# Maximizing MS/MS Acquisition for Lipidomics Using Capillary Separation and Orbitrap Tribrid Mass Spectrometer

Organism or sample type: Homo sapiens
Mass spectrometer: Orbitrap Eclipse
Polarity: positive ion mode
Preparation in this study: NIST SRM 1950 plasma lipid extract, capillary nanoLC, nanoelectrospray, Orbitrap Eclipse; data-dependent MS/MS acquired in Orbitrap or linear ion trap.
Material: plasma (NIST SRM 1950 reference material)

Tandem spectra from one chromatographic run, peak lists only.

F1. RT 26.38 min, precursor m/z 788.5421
184.0732: 999
185.0765: 328
186.0776: 232
86.0961: 67
124.9995: 34
504.3475: 31
187.0806: 31
478.3318: 18
87.0995: 16
505.3544: 14

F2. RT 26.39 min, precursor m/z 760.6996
184.0733: 999
86.0965: 509
124.9999: 156
104.1071: 33
71.0731: 27
98.9844: 19
184.1036: 10

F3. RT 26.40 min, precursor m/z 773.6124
184.0731: 999
649.5157: 515
146.9816: 514
185.0764: 159
341.3052: 67
627.5341: 51
86.0964: 46
186.0772: 39
95.0854: 31
489.2394: 26

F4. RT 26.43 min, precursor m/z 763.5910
184.0737: 999
185.0768: 364
186.0779: 273
86.0964: 46
187.0810: 33
124.9999: 23
763.5952: 22
87.0998: 13

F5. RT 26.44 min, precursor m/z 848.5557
184.0731: 999
86.0961: 172
162.9555: 137
789.4861: 73
185.0768: 41
124.9995: 27
772.2568: 24
104.1060: 24
369.3253: 21
115.8665: 17

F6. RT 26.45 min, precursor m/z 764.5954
184.0732: 999
186.0777: 465
185.0765: 446
187.0810: 107
86.0962: 55
124.9995: 26
764.6020: 22
87.0997: 19
188.0824: 18

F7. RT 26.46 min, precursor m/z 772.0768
184.0729: 999
185.0764: 103
225.0421: 76
86.0963: 66
239.0939: 55
299.0624: 53

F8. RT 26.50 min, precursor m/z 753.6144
184.0732: 999
185.0765: 240
186.0776: 109
86.0961: 46
572.5325: 42
570.5475: 40
696.5239: 23
124.9996: 22

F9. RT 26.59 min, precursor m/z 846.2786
287.2770: 999
286.2738: 690
184.0727: 108
104.0702: 29
74.0235: 13
118.0855: 13
85.1012: 11

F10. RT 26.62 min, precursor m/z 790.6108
184.0732: 999
185.0766: 358
186.0777: 354
187.0809: 75
86.0962: 66
124.9996: 27
731.5018: 25
790.6051: 24
146.9817: 24
607.5082: 19

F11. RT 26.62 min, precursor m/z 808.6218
184.0732: 999
146.9816: 154
625.5160: 120
86.0963: 84
603.5339: 47
749.5072: 42
124.9997: 23
185.0764: 12

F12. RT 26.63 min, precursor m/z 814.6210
184.0732: 999
185.0765: 258
186.0776: 129
86.0962: 51
124.9996: 25
814.6274: 12
187.0805: 12
87.0995: 11

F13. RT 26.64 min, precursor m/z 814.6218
184.0731: 999
185.0765: 280
186.0777: 203
86.0962: 64
124.9997: 32
187.0805: 28
87.0996: 17

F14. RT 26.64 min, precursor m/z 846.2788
287.2768: 999
184.0725: 947
288.2796: 732
286.2732: 308
86.0961: 90
162.9548: 62
185.0761: 45
635.9608: 37

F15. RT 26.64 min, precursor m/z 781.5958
184.0731: 999
146.9815: 180
185.0765: 124
86.0962: 109
598.4904: 79
598.5519: 63
722.5211: 58
576.5103: 45
597.5440: 36
118.1223: 29

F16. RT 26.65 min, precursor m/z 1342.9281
551.3283: 999
607.3900: 931
495.2658: 805
608.3937: 771
552.3316: 715
664.4568: 539
663.4531: 534
496.2704: 414
439.2038: 172
440.2046: 117

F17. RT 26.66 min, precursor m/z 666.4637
498.2741: 999
497.2713: 994
554.3373: 733
553.3345: 462
610.4002: 402
496.2685: 346
441.2086: 249
442.2113: 171
440.2051: 115
609.3973: 109

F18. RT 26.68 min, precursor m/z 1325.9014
495.2653: 999
551.3282: 713
496.2691: 536
552.3314: 456
607.3903: 334
608.3937: 275
439.2031: 226
440.2063: 97
663.4528: 81
664.4557: 80

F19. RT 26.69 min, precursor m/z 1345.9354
496.2694: 999
608.3931: 871
552.3309: 841
553.3344: 800
664.4589: 775
551.3277: 669
609.3975: 666
497.2731: 445
610.3964: 308
491.0646: 300

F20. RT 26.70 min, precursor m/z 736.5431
74.0964: 999
495.2658: 847
184.0733: 821
551.3285: 816
607.3907: 579
663.4535: 207
185.0766: 199
439.2039: 112
186.0777: 98
74.0601: 41

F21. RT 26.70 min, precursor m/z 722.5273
551.3273: 999
495.2646: 942
607.3894: 658
663.4520: 295
439.2018: 118
184.0723: 73
146.9806: 64
383.1436: 31
495.1823: 28
417.7256: 25

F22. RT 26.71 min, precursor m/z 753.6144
184.0732: 999
185.0765: 247
186.0776: 106
570.5504: 47
86.0961: 40
124.9995: 21

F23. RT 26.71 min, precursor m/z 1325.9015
496.2699: 999
495.2663: 888
552.3325: 792
551.3293: 514
608.3945: 404
497.2730: 311
553.3364: 271
607.3926: 269
439.2037: 247
609.3992: 166

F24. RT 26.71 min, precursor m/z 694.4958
495.2664: 999
551.3290: 963
607.3924: 625
663.4537: 259
439.2034: 118
184.0725: 20

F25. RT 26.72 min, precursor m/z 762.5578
184.0734: 999
185.0765: 253
186.0776: 102
100.1119: 43
86.0962: 35
124.9997: 22

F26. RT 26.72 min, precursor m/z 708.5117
551.3280: 999
495.2650: 997
607.3900: 700
663.4537: 333
439.2030: 129
184.0724: 88
495.1811: 38
185.0756: 28
361.1494: 22
394.4036: 21

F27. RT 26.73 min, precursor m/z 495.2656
440.2066: 999
384.1442: 748
328.0817: 308
383.1411: 272
327.0783: 212
439.2036: 163
184.0733: 70
104.1070: 43

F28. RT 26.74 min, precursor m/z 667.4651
498.2759: 999
499.2789: 835
555.3420: 755
554.3391: 500
497.2735: 484
611.4047: 380
441.2086: 171
553.3392: 168
442.2140: 155
610.4003: 151

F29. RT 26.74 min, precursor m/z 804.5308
495.2657: 999
551.3286: 924
607.3914: 690
663.4536: 248
142.0857: 201
439.2032: 152
184.0728: 50
88.0752: 46
383.1394: 26
146.9812: 15

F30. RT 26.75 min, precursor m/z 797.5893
184.0731: 999
196.0731: 188
185.0766: 159
86.0961: 60
98.0961: 32
186.0779: 29
197.0764: 27
104.1069: 25
525.1664: 25
659.5635: 24

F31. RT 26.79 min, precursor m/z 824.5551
184.0732: 999
162.9557: 268
86.0962: 179
765.4854: 105
185.0763: 75
603.5352: 39
124.9993: 31
186.0778: 22
496.2584: 19
824.5493: 19

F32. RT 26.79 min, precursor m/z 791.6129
184.0732: 999
186.0777: 659
185.0765: 513
187.0808: 203
86.0962: 79
188.0821: 67
124.9993: 40
87.0996: 37
127.0038: 17
104.1070: 15

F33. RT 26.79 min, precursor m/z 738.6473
184.0732: 999
185.0765: 148
86.0960: 38
124.9998: 27
184.0458: 19
361.2753: 18
362.2784: 15
104.1074: 14
379.2834: 13
269.2265: 13

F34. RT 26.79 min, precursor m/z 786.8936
86.0966: 999
184.0735: 972
125.0000: 342
71.0731: 70
104.1071: 49
98.9844: 39
166.0630: 13

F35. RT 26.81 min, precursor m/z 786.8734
86.0968: 999
184.0739: 962
125.0003: 328
71.0732: 67
104.1074: 48
98.9846: 38
166.0633: 12

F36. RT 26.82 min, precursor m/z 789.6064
184.0738: 999
185.0768: 355
186.0778: 254
86.0963: 50
187.0808: 30
124.9997: 29
87.0997: 15
789.6118: 15

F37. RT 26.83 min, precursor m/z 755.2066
184.0732: 999
185.0766: 246
186.0774: 107
570.5515: 93
86.0962: 43
317.0695: 17
137.0719: 16

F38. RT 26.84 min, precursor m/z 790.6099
184.0733: 999
186.0777: 451
185.0765: 443
187.0807: 101
86.0962: 69
124.9995: 31
87.0995: 22
790.6157: 17
188.0824: 17
127.0039: 11

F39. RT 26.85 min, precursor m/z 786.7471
184.0739: 999
86.0968: 414
125.0003: 134
104.1074: 30
71.0732: 21
98.9846: 18

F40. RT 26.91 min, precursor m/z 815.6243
184.0732: 999
185.0765: 288
186.0779: 182
86.0961: 50
187.0806: 31
124.9995: 29
87.0997: 14
506.3569: 12
574.0981: 11

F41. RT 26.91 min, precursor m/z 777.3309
760.2997: 999
314.3053: 690
184.0729: 322
185.0762: 56
388.2937: 56
387.2892: 55
508.0192: 46
186.0780: 33
390.2770: 23
146.9820: 22

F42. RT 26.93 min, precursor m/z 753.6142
184.0734: 999
185.0766: 237
315.3087: 134
186.0778: 105
314.3055: 68
570.5466: 59
394.9911: 42
86.0965: 39
125.0000: 19
395.9943: 16

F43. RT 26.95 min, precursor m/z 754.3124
184.0733: 999
315.3085: 414
185.0765: 259
314.3053: 225
394.9908: 123
186.0777: 106
570.5464: 68
395.9944: 48
86.0964: 43
124.9998: 20

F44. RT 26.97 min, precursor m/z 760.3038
184.0733: 999
185.0764: 259
186.0776: 110
86.0963: 36
124.9996: 20
316.3119: 19
315.3090: 18

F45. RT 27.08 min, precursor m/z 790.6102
184.0733: 999
186.0778: 387
185.0766: 350
649.5177: 232
164.0083: 131
187.0810: 93
314.3059: 69
120.9660: 59
86.0964: 56
747.4964: 38

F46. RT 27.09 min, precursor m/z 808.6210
184.0733: 999
146.9816: 280
625.5163: 264
86.0964: 122
603.5343: 86
749.5080: 81
124.9997: 22
185.0765: 14
465.2370: 14
95.0855: 11

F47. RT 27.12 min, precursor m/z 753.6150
184.0735: 999
185.0767: 257
186.0778: 107
570.5474: 54
86.0964: 38
124.9999: 20

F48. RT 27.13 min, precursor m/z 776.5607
184.0732: 999
185.0766: 226
146.9816: 101
186.0777: 99
593.5358: 72
387.2914: 68
86.0962: 57
385.2758: 37
316.3130: 32
571.5533: 30

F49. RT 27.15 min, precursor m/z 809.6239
184.0734: 999
146.9817: 115
626.5197: 109
86.0964: 72
185.0765: 47
750.5118: 35
604.5379: 35
124.9998: 26
625.5167: 15

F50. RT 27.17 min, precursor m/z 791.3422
315.3087: 999
184.0733: 791
314.3054: 556
775.3170: 143
651.5322: 44
86.0966: 38
125.0001: 17

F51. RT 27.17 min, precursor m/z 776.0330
316.3115: 999
315.3083: 931
314.3050: 225
184.0726: 109
146.9820: 18
104.0703: 17
384.7737: 17
468.8682: 16
185.0758: 12
85.1013: 11

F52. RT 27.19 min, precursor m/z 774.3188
316.3118: 999
315.3089: 979
314.3056: 245
184.0731: 138
185.0763: 26
146.9816: 24
387.2896: 24
593.5326: 17
104.0705: 15
186.0776: 13

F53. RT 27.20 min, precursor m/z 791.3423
315.3083: 999
316.3114: 950
184.0731: 512
314.3051: 258
776.3187: 157
185.0764: 70
652.5347: 27
86.0964: 26
734.5217: 14
124.9994: 12

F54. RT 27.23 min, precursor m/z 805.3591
184.0728: 999
622.4877: 283
185.0762: 224
146.9813: 142
86.0962: 122
552.3330: 80
496.2682: 59
186.0773: 54
608.3925: 53
314.3038: 47

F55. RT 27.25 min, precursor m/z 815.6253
184.0732: 999
185.0764: 332
186.0776: 217
86.0961: 52
124.9995: 29
187.0805: 25
87.0995: 13
815.6295: 13

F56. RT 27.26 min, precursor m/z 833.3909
184.0730: 999
650.5208: 468
314.3053: 459
146.9814: 269
86.0962: 156
185.0758: 123
774.5166: 97
649.5230: 67
342.3138: 48
299.0595: 47

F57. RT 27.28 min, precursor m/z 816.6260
184.0731: 999
186.0776: 427
185.0764: 413
187.0806: 91
86.0961: 68
124.9995: 34
87.0995: 24
816.6310: 14
188.0823: 14
127.0037: 12

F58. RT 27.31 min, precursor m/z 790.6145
184.0731: 999
186.0775: 378
185.0764: 364
187.0806: 82
86.0962: 56
124.9993: 22
314.3065: 20
87.0999: 17
649.5104: 17
607.5068: 16

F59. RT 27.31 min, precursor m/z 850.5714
184.0733: 999
162.9556: 482
86.0962: 266
791.5012: 185
185.0762: 96
850.5687: 47
629.5536: 41
818.9609: 35
709.5228: 35
828.6982: 31

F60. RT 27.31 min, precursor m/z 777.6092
316.3114: 999
184.0732: 740
317.3141: 735
315.3083: 440
185.0765: 200
146.9817: 178
186.0777: 158
653.5364: 109
314.3048: 65
86.0964: 37

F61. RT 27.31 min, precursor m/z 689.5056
184.0728: 999
577.3802: 477
633.4432: 409
521.3163: 377
689.5055: 278
465.2569: 79
86.0961: 43
606.1362: 36
371.1377: 34

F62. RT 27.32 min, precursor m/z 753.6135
184.0732: 999
185.0764: 255
186.0777: 101
572.5394: 57
570.5488: 50
86.0963: 45
696.5320: 37
146.9814: 23
124.9998: 19

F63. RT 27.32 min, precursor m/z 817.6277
184.0731: 999
186.0776: 624
185.0765: 501
187.0807: 198
86.0962: 91
188.0826: 40
87.0997: 29
124.9995: 22
184.0457: 20
430.4342: 17

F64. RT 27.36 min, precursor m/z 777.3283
184.0731: 999
316.3123: 214
185.0764: 206
186.0777: 139
317.3156: 131
315.3096: 81
146.9815: 79
653.5405: 62
86.0962: 40
314.3056: 31

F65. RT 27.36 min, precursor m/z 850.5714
184.0728: 999
162.9554: 311
185.0763: 201
86.0961: 173
792.4935: 90
186.0767: 72
87.0998: 47
89.8746: 45
381.2280: 41
316.2050: 41

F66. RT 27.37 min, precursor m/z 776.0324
184.0733: 999
316.3116: 611
315.3086: 606
314.3055: 152
185.0767: 127
86.0965: 57
146.9818: 30
124.9998: 27
652.5352: 14

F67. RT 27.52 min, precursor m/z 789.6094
184.0732: 999
185.0765: 336
186.0777: 244
86.0962: 46
187.0806: 30
124.9996: 23
789.6127: 20
87.0996: 13

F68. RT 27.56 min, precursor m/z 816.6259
184.0731: 999
185.0764: 395
186.0776: 394
146.9815: 115
86.0962: 110
757.5164: 87
633.5241: 77
187.0805: 77
124.9995: 28
307.2999: 22

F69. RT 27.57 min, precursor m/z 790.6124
184.0732: 999
186.0777: 328
185.0764: 271
187.0808: 69
86.0962: 54
146.9814: 31
124.9993: 24
731.5024: 21
649.5182: 15
87.0997: 14

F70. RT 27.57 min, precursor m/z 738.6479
184.0732: 999
185.0766: 195
363.2901: 144
186.0776: 98
146.9819: 95
599.5088: 77
681.4847: 70
86.0963: 67
313.2737: 46
279.2677: 39

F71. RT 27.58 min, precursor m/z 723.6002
184.0731: 999
185.0764: 397
186.0776: 305
86.0961: 43
146.9815: 40
187.0805: 37
723.6061: 23
599.5061: 18
124.9996: 17
104.1068: 12

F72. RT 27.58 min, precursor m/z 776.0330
184.0730: 999
315.3094: 590
316.3123: 559
385.2752: 321
314.3066: 148
185.0765: 111
146.9817: 101
392.2948: 71
384.7740: 70
426.8232: 57

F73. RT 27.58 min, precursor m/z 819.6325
636.5688: 999
184.0731: 828
760.5589: 313
86.0962: 190
146.9815: 156
185.0763: 112
819.6303: 103
596.5883: 37
636.6904: 30
253.1891: 23

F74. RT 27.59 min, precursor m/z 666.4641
554.3381: 999
610.4001: 999
666.4634: 709
553.3353: 590
498.2761: 316
497.2714: 273
609.3962: 264
552.3350: 84
542.4874: 79
441.2113: 79

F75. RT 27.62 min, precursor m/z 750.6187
184.0732: 999
186.0777: 409
185.0766: 407
361.2751: 159
146.9815: 131
88.1118: 102
387.2912: 78
390.2773: 78
626.5225: 73
187.0809: 71

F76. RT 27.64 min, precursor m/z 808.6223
184.0732: 999
146.9816: 140
625.5160: 136
86.0963: 82
603.5338: 45
749.5081: 45
124.9997: 24
264.2685: 18
185.0764: 17

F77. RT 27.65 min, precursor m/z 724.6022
184.0732: 999
186.0777: 559
185.0764: 419
361.2746: 192
146.9814: 166
187.0808: 148
364.2625: 106
81.0700: 49
600.5042: 48
133.1019: 42

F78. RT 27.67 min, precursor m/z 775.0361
315.3086: 999
184.0733: 784
314.3054: 544
185.0767: 110
186.0775: 39
86.0966: 35
146.9822: 29
509.9189: 25
124.9996: 20
315.3523: 19

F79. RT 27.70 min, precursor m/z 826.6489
184.0731: 999
185.0764: 137
186.0777: 108
86.0962: 61
124.9995: 28
187.0806: 23
104.1069: 12

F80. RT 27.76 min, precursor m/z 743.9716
184.0727: 999
538.9095: 136
496.8622: 98
185.0756: 90
603.5411: 86
412.7690: 85
511.8520: 85
427.7623: 70
347.6940: 61
292.7135: 60

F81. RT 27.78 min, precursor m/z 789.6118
184.0731: 999
185.0764: 327
186.0776: 209
86.0962: 49
124.9995: 24
187.0807: 23
789.6136: 22
87.0996: 14

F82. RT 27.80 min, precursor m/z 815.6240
184.0731: 999
185.0765: 307
186.0777: 201
86.0962: 45
124.9994: 28
187.0806: 25
815.6248: 15
87.0996: 14

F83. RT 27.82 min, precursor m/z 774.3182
184.0732: 999
316.3115: 316
315.3083: 307
385.2734: 254
185.0765: 190
146.9817: 151
186.0776: 94
314.3053: 85
593.5306: 74
392.2928: 70

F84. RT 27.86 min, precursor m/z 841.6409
184.0732: 999
185.0765: 323
186.0777: 212
86.0962: 57
124.9997: 30
187.0810: 22
841.6467: 18
87.0996: 15

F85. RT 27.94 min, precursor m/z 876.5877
184.0731: 999
162.9555: 163
86.0963: 152
185.0764: 132
817.5153: 121
186.0775: 55
876.5908: 43
251.9163: 28
210.7796: 24

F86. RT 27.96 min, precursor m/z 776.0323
184.0729: 999
316.3117: 489
315.3082: 417
185.0766: 157
146.9819: 102
510.9177: 95
86.0964: 92
384.7751: 84
314.3056: 77
426.8223: 63

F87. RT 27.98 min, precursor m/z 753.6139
184.0732: 999
185.0765: 247
186.0777: 107
570.5496: 57
86.0962: 42
124.9997: 22

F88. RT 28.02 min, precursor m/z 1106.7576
262.2562: 999
602.5945: 306
280.2664: 132
250.2550: 89
584.5861: 88
178.1502: 48
198.2053: 47
127.0029: 45
385.0176: 44

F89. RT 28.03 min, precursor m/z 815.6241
184.0733: 999
185.0766: 324
186.0777: 210
86.0962: 43
124.9997: 25
187.0807: 21
815.6260: 18

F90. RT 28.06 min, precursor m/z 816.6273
184.0732: 999
185.0765: 315
186.0776: 292
86.0961: 88
146.9815: 84
757.5193: 74
187.0805: 72
633.5253: 71
87.0998: 26
124.9997: 24

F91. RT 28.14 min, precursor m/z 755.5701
184.0733: 999
185.0766: 260
186.0778: 122
363.2811: 63
362.2783: 62
570.5493: 41
86.0962: 37
393.2968: 33
394.2990: 30
364.2844: 29

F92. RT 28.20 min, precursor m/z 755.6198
184.0732: 999
185.0764: 262
186.0777: 100
363.2809: 50
362.2782: 45
570.5496: 44
86.0962: 33
393.2971: 25
394.2996: 23
755.6203: 20

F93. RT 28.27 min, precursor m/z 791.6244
184.0733: 999
185.0766: 332
186.0777: 245
314.3061: 50
86.0962: 45
187.0809: 29
791.6265: 24
124.9996: 23
87.0995: 12

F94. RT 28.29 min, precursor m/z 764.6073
184.0733: 999
185.0765: 255
186.0777: 110
86.0963: 35
124.9996: 23
764.6075: 19

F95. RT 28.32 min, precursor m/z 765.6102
184.0732: 999
185.0764: 356
186.0777: 279
86.0962: 49
187.0807: 33
124.9995: 23
765.6124: 17

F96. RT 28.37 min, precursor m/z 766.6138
184.0732: 999
186.0776: 111
185.0765: 104
86.0962: 39
187.0809: 25
124.9995: 19

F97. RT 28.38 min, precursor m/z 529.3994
184.0732: 999
104.1068: 678
529.4014: 137
86.0961: 40
511.3902: 34
102.1276: 33
258.1106: 18
144.1871: 13
468.8830: 12
90.9774: 11

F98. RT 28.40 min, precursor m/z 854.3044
314.3053: 999
494.9851: 211
184.0730: 129
521.0006: 38
580.3347: 22
174.8082: 21
771.2257: 21
120.9116: 21
642.1645: 20
403.0103: 20

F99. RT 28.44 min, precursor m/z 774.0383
314.3052: 999
184.0728: 350
185.0760: 28
86.0965: 19
382.7823: 10
118.0865: 10
183.2240: 10
278.2390: 10

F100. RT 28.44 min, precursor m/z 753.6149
184.0734: 999
185.0766: 144
613.5555: 112
85.1012: 49
86.0964: 33
71.0856: 29
124.9998: 17
330.2793: 12

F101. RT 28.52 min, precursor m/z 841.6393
184.0731: 999
185.0765: 273
186.0777: 147
86.0961: 51
124.9995: 32
187.0803: 13
830.3234: 12
154.8833: 12
780.9268: 12
110.0792: 11

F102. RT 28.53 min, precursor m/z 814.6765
184.0734: 999
185.0766: 197
186.0777: 131
86.0963: 51
124.9996: 28
187.0810: 14

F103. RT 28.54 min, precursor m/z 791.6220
184.0734: 999
185.0765: 335
186.0776: 231
86.0964: 42
187.0808: 28
124.9997: 22
791.6248: 21
87.0997: 12

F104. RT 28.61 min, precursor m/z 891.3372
314.3052: 999
184.0727: 273
874.3123: 69
185.0759: 40
86.0965: 20
268.2952: 15
699.9618: 13
238.1115: 13
289.9472: 12
132.9051: 12

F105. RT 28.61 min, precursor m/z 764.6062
184.0732: 999
185.0766: 298
186.0778: 203
102.1276: 49
187.0815: 41
86.0962: 37
124.9998: 28
623.5078: 12
264.2926: 12

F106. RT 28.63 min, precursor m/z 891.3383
315.3086: 999
314.3055: 682
875.3132: 130
184.0731: 87
314.2640: 40
315.2663: 25
86.0966: 21
225.1009: 19
112.0583: 18
529.4144: 17

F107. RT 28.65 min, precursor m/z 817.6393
184.0733: 999
185.0766: 278
186.0777: 187
86.0962: 45
124.9996: 29
187.0809: 21
817.6482: 17
87.0996: 11

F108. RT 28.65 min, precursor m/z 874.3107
315.3084: 999
316.3116: 861
314.3053: 298
184.0727: 67
104.0701: 21
74.0235: 17
85.1008: 16
118.0859: 13
185.0768: 11

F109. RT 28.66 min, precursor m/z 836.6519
184.0734: 999
146.9818: 265
653.5475: 208
86.0965: 116
631.5648: 78
777.5390: 70
124.9999: 27
185.0768: 17
493.2695: 15
95.0856: 10

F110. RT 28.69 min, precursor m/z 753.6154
184.0732: 999
185.0765: 259
186.0777: 101
570.5504: 37
86.0962: 34
124.9998: 22
87.0995: 11

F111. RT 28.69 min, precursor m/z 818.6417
184.0732: 999
185.0766: 278
186.0778: 227
86.0962: 66
187.0811: 38
124.9997: 21
818.6461: 18
87.0997: 16
146.9818: 12
635.5316: 10

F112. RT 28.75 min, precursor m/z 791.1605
184.0726: 999
314.3047: 375
185.0759: 304
186.0771: 246
438.3599: 39
322.1778: 36
84.0499: 34

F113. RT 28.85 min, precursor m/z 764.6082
184.0732: 999
185.0766: 234
186.0779: 156
102.1274: 47
86.0963: 34
623.5027: 30
124.9996: 29
187.0809: 24
195.0032: 14
100.9417: 13

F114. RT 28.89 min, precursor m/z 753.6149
184.0732: 999
185.0765: 256
186.0778: 106
570.5496: 45
86.0962: 39
124.9997: 21

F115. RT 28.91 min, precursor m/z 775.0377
315.3083: 999
184.0731: 846
314.3056: 558
509.9228: 93
146.9817: 90
467.8752: 84
383.7808: 79
425.8250: 78
185.0759: 76
577.9360: 58

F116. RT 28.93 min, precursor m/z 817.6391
184.0732: 999
185.0765: 301
186.0777: 208
86.0962: 51
124.9995: 33
817.6444: 24
187.0806: 23
87.0995: 12

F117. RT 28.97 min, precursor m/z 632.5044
283.2055: 999
339.2679: 270
279.1014: 200
335.1642: 144
227.1428: 142
447.2898: 133
338.2603: 127
282.1978: 121
391.2274: 96
165.0907: 49

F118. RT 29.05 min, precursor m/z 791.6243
184.0732: 999
185.0765: 325
186.0776: 220
314.3058: 161
86.0962: 47
187.0810: 28
124.9996: 27
791.6248: 17
732.5070: 14
87.0995: 11
